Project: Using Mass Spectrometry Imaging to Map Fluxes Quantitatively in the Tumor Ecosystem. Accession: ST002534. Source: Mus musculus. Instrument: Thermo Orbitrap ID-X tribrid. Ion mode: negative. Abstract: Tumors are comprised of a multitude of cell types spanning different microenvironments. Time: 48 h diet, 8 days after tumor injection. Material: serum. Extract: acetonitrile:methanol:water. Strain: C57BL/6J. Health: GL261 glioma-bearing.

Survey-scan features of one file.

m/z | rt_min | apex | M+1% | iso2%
98.022 | 13.82 | 6.1e3 | - | -
73.726 | 13.82 | 6.1e3 | - | -
580.314 | 13.82 | 5.9e3 | 85 | -
163.994 | 13.82 | 5.8e3 | - | -
128.980 | 13.82 | 5.5e3 | - | -
394.366 | 13.82 | 5.1e3 | - | -
696.776 | 13.82 | 5.1e3 | - | -
82.974 | 13.82 | 4.8e3 | - | -
286.890 | 13.82 | 4.1e3 | - | -
538.820 | 13.82 | 3.9e3 | - | -
361.886 | 13.82 | 3.9e3 | - | -
499.843 | 13.82 | 3.9e3 | - | -
269.961 | 13.82 | 3.8e3 | - | -
760.754 | 13.82 | 3.7e3 | - | -
632.810 | 13.82 | 3.6e3 | - | -
866.717 | 13.82 | 3.5e3 | - | -
718.763 | 13.85 | 1.0e5 | 10 | -
401.370 | 13.85 | 8.8e4 | - | -
559.816 | 13.85 | 7.7e4 | 7 | -
368.384 | 13.85 | 7.0e4 | 43 | -
536.815 | 13.85 | 6.1e4 | - | -
320.887 | 13.85 | 5.5e4 | - | -
348.888 | 13.85 | 5.0e4 | - | -
579.812 | 13.85 | 4.4e4 | 11 | -
482.872 | 13.85 | 3.9e4 | - | -
652.791 | 13.85 | 3.8e4 | 14 | 75
590.817 | 13.85 | 3.7e4 | - | -
296.919 | 13.85 | 3.5e4 | - | -
269.928 | 13.85 | 2.7e4 | - | -
162.964 | 13.85 | 2.7e4 | - | -
521.824 | 13.85 | 2.7e4 | - | -
446.846 | 13.85 | 2.5e4 | - | -
802.745 | 13.85 | 2.4e4 | - | -
402.885 | 13.85 | 2.1e4 | - | -
325.904 | 13.85 | 2.0e4 | - | -
162.957 | 13.85 | 2.0e4 | - | -
685.776 | 13.85 | 2.0e4 | - | -
312.914 | 13.85 | 1.9e4 | - | -
325.907 | 13.85 | 1.9e4 | - | -
632.794 | 13.85 | 1.7e4 | - | -
558.797 | 13.85 | 1.6e4 | - | -
738.759 | 13.85 | 1.6e4 | - | -
68.089 | 13.85 | 1.4e4 | - | -
683.441 | 13.85 | 1.4e4 | - | -
568.834 | 13.85 | 1.4e4 | - | -
791.741 | 13.85 | 1.3e4 | - | -
613.300 | 13.85 | 1.3e4 | - | -
287.899 | 13.85 | 1.2e4 | - | -
408.888 | 13.85 | 1.2e4 | - | -
638.781 | 13.85 | 1.1e4 | - | -
84.991 | 13.85 | 1.0e4 | - | -
621.816 | 13.85 | 1.0e4 | - | -
362.877 | 13.85 | 9.9e3 | - | -
495.842 | 13.85 | 9.6e3 | - | -
585.797 | 13.85 | 9.6e3 | - | -
643.799 | 13.85 | 8.8e3 | - | -
663.806 | 13.85 | 8.8e3 | - | -
100.218 | 13.85 | 8.1e3 | - | -
510.836 | 13.85 | 8.0e3 | - | -
100.217 | 13.85 | 7.9e3 | - | -
173.425 | 13.85 | 7.7e3 | - | -
83.725 | 13.85 | 7.7e3 | - | -
386.859 | 13.85 | 7.5e3 | - | -
499.829 | 13.85 | 7.4e3 | - | -
454.353 | 13.85 | 7.3e3 | - | -
351.886 | 13.85 | 6.4e3 | - | -
67.232 | 13.85 | 6.3e3 | - | -
691.762 | 13.85 | 6.1e3 | - | -
844.723 | 13.85 | 5.7e3 | - | -
164.966 | 13.85 | 5.3e3 | - | -
67.231 | 13.85 | 5.1e3 | - | -
707.769 | 13.85 | 5.1e3 | - | -
381.884 | 13.85 | 4.8e3 | - | -
605.794 | 13.85 | 4.8e3 | - | -
754.083 | 13.85 | 4.8e3 | - | -
354.925 | 13.85 | 4.5e3 | - | -
574.822 | 13.85 | 4.4e3 | - | -
833.747 | 13.85 | 4.3e3 | - | -
86.972 | 13.85 | 4.2e3 | - | -
162.953 | 13.85 | 4.1e3 | - | -
280.897 | 13.85 | 3.7e3 | - | -
574.807 | 13.85 | 3.7e3 | - | -
458.839 | 13.85 | 3.4e3 | - | -
91.416 | 13.85 | 3.0e3 | - | -
300.924 | 13.85 | 2.7e3 | - | -
204.971 | 13.88 | 1.3e5 | - | -
356.905 | 13.88 | 1.1e5 | - | -
310.936 | 13.88 | 9.5e4 | 2 | -
376.908 | 13.88 | 9.2e4 | - | -
348.388 | 13.88 | 8.9e4 | 23 | -
373.868 | 13.88 | 8.3e4 | 6 | -
416.900 | 13.88 | 7.0e4 | 9 | -
426.850 | 13.88 | 6.9e4 | 6 | -
182.989 | 13.88 | 6.9e4 | - | -
389.878 | 13.88 | 6.4e4 | - | -
453.851 | 13.88 | 5.2e4 | - | -
470.842 | 13.88 | 4.8e4 | - | -
340.882 | 13.88 | 4.6e4 | - | -
229.935 | 13.88 | 4.4e4 | - | -
440.886 | 13.88 | 4.1e4 | - | -
228.939 | 13.88 | 3.8e4 | - | -
150.963 | 13.88 | 3.7e4 | - | -
378.887 | 13.88 | 3.7e4 | - | -
400.857 | 13.88 | 3.4e4 | - | -
362.891 | 13.88 | 3.3e4 | - | -
334.910 | 13.88 | 3.0e4 | - | -
295.405 | 13.88 | 2.9e4 | - | -
334.888 | 13.88 | 2.6e4 | - | -
601.807 | 13.88 | 2.0e4 | - | -
188.945 | 13.88 | 1.9e4 | - | -
68.090 | 13.88 | 1.9e4 | - | -
190.957 | 13.88 | 1.9e4 | - | -
294.914 | 13.88 | 1.8e4 | - | -
355.902 | 13.88 | 1.6e4 | - | -
188.936 | 13.88 | 1.6e4 | - | -
244.965 | 13.88 | 1.6e4 | - | -
312.917 | 13.88 | 1.6e4 | - | -
431.868 | 13.88 | 1.6e4 | - | -
468.856 | 13.88 | 1.5e4 | - | -
230.947 | 13.88 | 1.5e4 | - | -
100.988 | 13.88 | 1.5e4 | - | -
228.941 | 13.88 | 1.5e4 | - | -
408.883 | 13.88 | 1.4e4 | - | -
771.744 | 13.88 | 1.4e4 | - | -
302.903 | 13.88 | 1.4e4 | - | -
388.888 | 13.88 | 1.2e4 | - | -
334.913 | 13.88 | 1.1e4 | - | -
367.873 | 13.88 | 1.1e4 | - | -
162.966 | 13.88 | 1.1e4 | - | -
616.797 | 13.88 | 8.6e3 | - | -
268.937 | 13.88 | 8.5e3 | - | -
173.423 | 13.88 | 8.4e3 | - | -
309.894 | 13.88 | 8.3e3 | - | -
404.868 | 13.88 | 8.2e3 | - | -
400.843 | 13.88 | 8.1e3 | - | -
228.921 | 13.88 | 7.6e3 | - | -
334.879 | 13.88 | 7.5e3 | - | -
83.724 | 13.88 | 7.2e3 | - | -
334.920 | 13.88 | 7.1e3 | - | -
374.370 | 13.88 | 7.0e3 | 69 | -
480.853 | 13.88 | 6.8e3 | - | -
749.762 | 13.88 | 6.4e3 | - | -
352.873 | 13.88 | 6.3e3 | - | -
268.911 | 13.88 | 6.3e3 | - | -
278.944 | 13.88 | 6.0e3 | - | -
73.727 | 13.88 | 5.9e3 | - | -
144.981 | 13.88 | 5.9e3 | - | -
425.854 | 13.88 | 5.7e3 | - | -
294.889 | 13.88 | 5.5e3 | - | -
508.850 | 13.88 | 5.4e3 | - | -
228.946 | 13.88 | 5.1e3 | - | -
203.986 | 13.88 | 5.0e3 | - | -
400.901 | 13.88 | 4.8e3 | - | -
100.989 | 13.88 | 4.8e3 | - | -
532.816 | 13.88 | 4.8e3 | - | -
864.720 | 13.88 | 4.7e3 | - | -
511.822 | 13.88 | 4.6e3 | - | -
162.969 | 13.88 | 4.5e3 | - | -
392.868 | 13.88 | 4.5e3 | - | -
563.815 | 13.88 | 4.3e3 | - | -
74.269 | 13.88 | 3.9e3 | - | -
308.918 | 13.88 | 3.7e3 | - | -
438.866 | 13.88 | 3.7e3 | - | -
339.885 | 13.88 | 3.6e3 | - | -
579.827 | 13.88 | 3.6e3 | - | -
306.898 | 13.88 | 3.4e3 | - | -
68.601 | 13.88 | 3.1e3 | - | -
91.972 | 13.88 | 3.1e3 | - | -
267.904 | 13.88 | 3.0e3 | - | -
180.926 | 13.88 | 2.8e3 | - | -
206.950 | 13.92 | 8.1e4 | - | -
270.943 | 13.92 | 7.6e4 | - | -
256.927 | 13.92 | 3.8e4 | - | -
479.833 | 13.92 | 3.3e4 | - | -
268.934 | 13.92 | 2.3e4 | - | -
468.842 | 13.92 | 1.9e4 | - | -
250.942 | 13.92 | 1.5e4 | - | -
526.830 | 13.92 | 1.5e4 | - | -
144.980 | 13.92 | 1.4e4 | - | -
367.898 | 13.92 | 1.3e4 | - | -
139.000 | 13.92 | 1.2e4 | - | -
420.864 | 13.92 | 1.1e4 | - | -
168.962 | 13.92 | 1.1e4 | - | -
415.859 | 13.92 | 9.5e3 | - | -
526.844 | 13.92 | 9.5e3 | - | -
273.925 | 13.92 | 9.5e3 | - | -
230.950 | 13.92 | 9.0e3 | - | -
510.831 | 13.92 | 8.5e3 | - | -
188.933 | 13.92 | 8.4e3 | - | -
758.755 | 13.92 | 8.3e3 | - | -
427.352 | 13.92 | 7.1e3 | 55 | -
686.279 | 13.92 | 6.7e3 | - | -
228.957 | 13.92 | 6.5e3 | - | -
877.710 | 13.92 | 6.4e3 | - | -
886.729 | 13.92 | 6.3e3 | - | -
394.866 | 13.92 | 6.1e3 | - | -
552.811 | 13.92 | 5.9e3 | - | -
432.855 | 13.92 | 5.6e3 | - | -
181.011 | 13.92 | 5.2e3 | - | -
344.872 | 13.92 | 5.0e3 | - | -
438.908 | 13.92 | 4.2e3 | - | -
633.296 | 13.92 | 4.2e3 | - | -
386.863 | 13.92 | 4.0e3 | - | -
480.335 | 13.92 | 3.9e3 | - | -
522.325 | 13.92 | 3.9e3 | - | -
598.789 | 13.92 | 3.8e3 | - | -
321.388 | 13.92 | 3.8e3 | - | -
680.770 | 13.92 | 3.8e3 | - | -
450.839 | 13.92 | 3.3e3 | - | -
356.887 | 13.92 | 3.0e3 | - | -
188.945 | 13.95 | 2.3e4 | - | -
166.962 | 13.95 | 1.6e4 | - | -
138.999 | 13.95 | 1.5e4 | - | -
242.945 | 13.95 | 1.4e4 | - | -
122.971 | 13.95 | 1.1e4 | - | -
190.943 | 13.95 | 1.0e4 | - | -
269.958 | 13.95 | 7.7e3 | - | -
82.975 | 13.95 | 7.6e3 | - | -
302.906 | 13.95 | 7.4e3 | - | -
84.991 | 13.95 | 7.0e3 | - | -
286.903 | 13.95 | 6.3e3 | - | -
652.816 | 13.95 | 5.7e3 | - | -
309.951 | 13.95 | 5.4e3 | - | -
372.870 | 13.95 | 4.9e3 | - | -
145.980 | 13.95 | 4.5e3 | - | -
168.963 | 13.95 | 3.8e3 | - | -
512.853 | 13.95 | 3.7e3 | - | -
256.960 | 13.95 | 3.0e3 | - | -
96.988 | 13.99 | 4.5e4 | - | -
99.006 | 13.99 | 3.5e4 | - | -
408.855 | 13.99 | 2.3e4 | - | -
100.988 | 13.99 | 1.9e4 | - | -
166.963 | 13.99 | 1.6e4 | - | -
122.970 | 13.99 | 1.4e4 | - | -
280.921 | 13.99 | 1.3e4 | - | -
278.900 | 13.99 | 1.1e4 | - | -
188.947 | 13.99 | 9.7e3 | - | -
309.897 | 13.99 | 7.5e3 | - | -
384.865 | 13.99 | 6.3e3 | - | -
166.965 | 13.99 | 5.2e3 | - | -
340.916 | 13.99 | 2.8e3 | - | -
355.873 | 14.03 | 2.9e4 | - | -
522.807 | 14.03 | 2.3e4 | - | -
456.835 | 14.03 | 2.1e4 | - | -
256.918 | 14.03 | 1.7e4 | - | -
628.773 | 14.03 | 1.5e4 | - | -
375.869 | 14.03 | 1.3e4 | - | -
840.701 | 14.03 | 1.1e4 | - | -
500.825 | 14.03 | 1.1e4 | - | -
562.800 | 14.03 | 8.3e3 | - | -
278.902 | 14.03 | 5.8e3 | - | -
734.738 | 14.03 | 4.3e3 | - | -
350.871 | 14.06 | 1.2e5 | - | -
416.843 | 14.06 | 8.7e4 | - | -
94.993 | 14.06 | 2.0e4 | - | -
284.898 | 14.06 | 1.8e4 | - | -
288.896 | 14.06 | 1.0e4 | - | -
212.915 | 14.06 | 6.9e3 | - | -
246.904 | 14.06 | 5.3e3 | - | -
394.885 | 14.06 | 4.6e3 | - | -
266.913 | 14.06 | 3.3e3 | - | -
438.849 | 14.06 | 2.8e3 | - | -
326.852 | 14.10 | 3.6e4 | - | -
178.934 | 14.10 | 3.4e4 | - | -
274.887 | 14.10 | 2.1e4 | - | -
366.844 | 14.10 | 1.9e4 | - | -
432.816 | 14.10 | 1.8e4 | - | -
380.851 | 14.10 | 7.8e3 | - | -
340.859 | 14.10 | 7.2e3 | - | -
180.952 | 14.10 | 7.1e3 | - | -
180.953 | 14.10 | 6.6e3 | - | -
314.879 | 14.10 | 4.7e3 | - | -
206.911 | 14.10 | 4.7e3 | - | -
74.992 | 14.10 | 2.7e3 | - | -
138.942 | 14.14 | 6.1e4 | - | -
260.880 | 14.14 | 5.2e4 | - | -
234.894 | 14.14 | 1.3e4 | - | -
448.791 | 14.14 | 1.2e4 | - | -
382.818 | 14.14 | 1.1e4 | - | -
194.908 | 14.14 | 8.8e3 | - | -
356.832 | 14.14 | 7.7e3 | - | -
234.896 | 14.14 | 7.2e3 | - | -
396.825 | 14.14 | 7.2e3 | - | -
462.797 | 14.14 | 6.2e3 | - | -
296.895 | 14.14 | 5.4e3 | - | -
304.869 | 14.14 | 5.3e3 | - | -
184.929 | 14.14 | 4.5e3 | - | -
194.910 | 14.14 | 4.3e3 | - | -
262.877 | 14.14 | 3.5e3 | - | -
100.964 | 14.14 | 3.1e3 | - | -
220.888 | 14.17 | 8.5e4 | - | -
72.970 | 14.17 | 6.4e4 | - | -
118.958 | 14.17 | 2.1e4 | - | -
342.826 | 14.17 | 1.8e4 | - | -
260.882 | 14.17 | 1.5e4 | - | -
222.885 | 14.17 | 5.7e3 | - | -
320.843 | 14.17 | 5.6e3 | - | -
478.772 | 14.17 | 5.5e3 | - | -
95.986 | 14.17 | 5.2e3 | - | -
114.980 | 14.17 | 5.1e3 | - | -
398.792 | 14.17 | 5.1e3 | - | -
464.764 | 14.17 | 4.9e3 | - | -
252.905 | 14.17 | 4.8e3 | - | -
116.963 | 14.17 | 4.7e3 | - | -
158.970 | 14.17 | 4.7e3 | - | -
294.873 | 14.17 | 3.5e3 | - | -
282.887 | 14.17 | 3.4e3 | - | -
236.862 | 14.21 | 6.2e4 | - | -
198.906 | 14.21 | 5.0e4 | - | -
276.854 | 14.21 | 1.9e4 | - | -
290.861 | 14.21 | 1.4e4 | - | -
358.799 | 14.21 | 1.1e4 | - | -
214.910 | 14.21 | 9.3e3 | - | -
292.827 | 14.21 | 7.8e3 | - | -
154.915 | 14.21 | 7.2e3 | - | -
238.859 | 14.21 | 6.5e3 | - | -
412.800 | 14.21 | 5.5e3 | - | -
260.905 | 14.21 | 5.4e3 | - | -
238.861 | 14.21 | 5.2e3 | - | -
200.903 | 14.21 | 4.3e3 | - | -
336.817 | 14.21 | 4.1e3 | - | -
494.746 | 14.21 | 3.7e3 | - | -
334.851 | 14.21 | 3.7e3 | - | -
260.907 | 14.21 | 3.6e3 | - | -
360.798 | 14.21 | 3.5e3 | - | -
420.801 | 14.21 | 3.3e3 | - | -
278.852 | 14.21 | 3.3e3 | - | -
212.919 | 14.21 | 3.0e3 | - | -
436.774 | 14.21 | 3.0e3 | - | -
344.823 | 14.21 | 2.9e3 | - | -
480.738 | 14.21 | 2.7e3 | - | -
272.892 | 14.25 | 1.4e4 | - | -
250.868 | 14.25 | 1.3e4 | - | -
306.835 | 14.25 | 1.0e4 | - | -
116.962 | 14.25 | 9.8e3 | - | -
250.870 | 14.25 | 8.3e3 | - | -
372.807 | 14.25 | 8.1e3 | - | -
312.869 | 14.25 | 6.5e3 | - | -
214.912 | 14.25 | 5.6e3 | - | -
350.825 | 14.25 | 5.0e3 | - | -
388.781 | 14.25 | 4.5e3 | - | -
428.773 | 14.25 | 4.1e3 | - | -
334.854 | 14.25 | 3.4e3 | - | -
116.963 | 14.25 | 3.3e3 | - | -
510.720 | 14.25 | 3.0e3 | - | -
374.774 | 14.25 | 2.9e3 | - | -
135.972 | 14.25 | 2.9e3 | - | -
279.235 | 14.29 | 7.0e3 | - | -
486.771 | 14.29 | 5.4e3 | - | -
426.833 | 14.32 | 1.1e4 | - | -
464.788 | 14.32 | 7.1e3 | - | -
116.072 | 14.32 | 5.9e3 | - | -
94.991 | 14.32 | 5.8e3 | - | -
412.835 | 14.32 | 4.8e3 | - | -
129.057 | 14.32 | 3.5e3 | - | -
508.754 | 14.32 | 2.7e3 | - | -
105.936 | 14.36 | 2.5e4 | - | -
448.815 | 14.36 | 1.3e4 | - | -
87.009 | 14.36 | 4.8e3 | - | -
602.798 | 14.36 | 4.3e3 | - | -
470.797 | 14.36 | 4.3e3 | - | -
662.736 | 14.36 | 3.6e3 | - | -
135.046 | 14.36 | 3.4e3 | - | -
684.717 | 14.36 | 2.8e3 | - | -
94.993 | 14.40 | 1.0e5 | - | -
388.877 | 14.40 | 1.5e4 | - | -
118.993 | 14.40 | 6.9e3 | - | -
624.779 | 14.40 | 4.1e3 | - | -
646.761 | 14.40 | 3.7e3 | - | -
668.744 | 14.40 | 2.7e3 | - | -
410.859 | 14.44 | 1.6e4 | - | -
432.841 | 14.44 | 1.2e4 | - | -
156.943 | 14.44 | 8.4e3 | - | -
434.817 | 14.44 | 4.4e3 | - | -
630.788 | 14.44 | 4.1e3 | - | -
174.950 | 14.44 | 3.7e3 | - | -
156.940 | 14.44 | 2.7e3 | - | -
586.823 | 14.48 | 9.1e3 | - | -
80.965 | 14.48 | 8.1e3 | - | -
608.805 | 14.48 | 7.0e3 | - | -
564.841 | 14.48 | 6.8e3 | - | -
454.823 | 14.48 | 4.0e3 | - | -
610.782 | 14.48 | 3.6e3 | - | -
258.915 | 14.51 | 5.0e3 | - | -
107.935 | 14.51 | 4.9e3 | - | -
308.879 | 14.51 | 4.0e3 | - | -
213.188 | 14.51 | 2.7e3 | - | -
174.952 | 14.55 | 1.5e4 | - | -
258.913 | 14.55 | 9.4e3 | - | -
318.883 | 14.55 | 2.7e3 | - | -
284.270 | 14.59 | 1.0e4 | - | -
614.814 | 14.59 | 6.1e3 | - | -
549.853 | 14.59 | 5.4e3 | - | -
438.849 | 14.59 | 4.8e3 | - | -
636.795 | 14.59 | 3.5e3 | - | -
593.819 | 14.59 | 2.9e3 | - | -
318.982 | 14.59 | 2.8e3 | - | -
171.104 | 14.63 | 9.5e3 | - | -
212.914 | 14.63 | 8.7e3 | - | -
272.926 | 14.63 | 7.1e3 | - | -
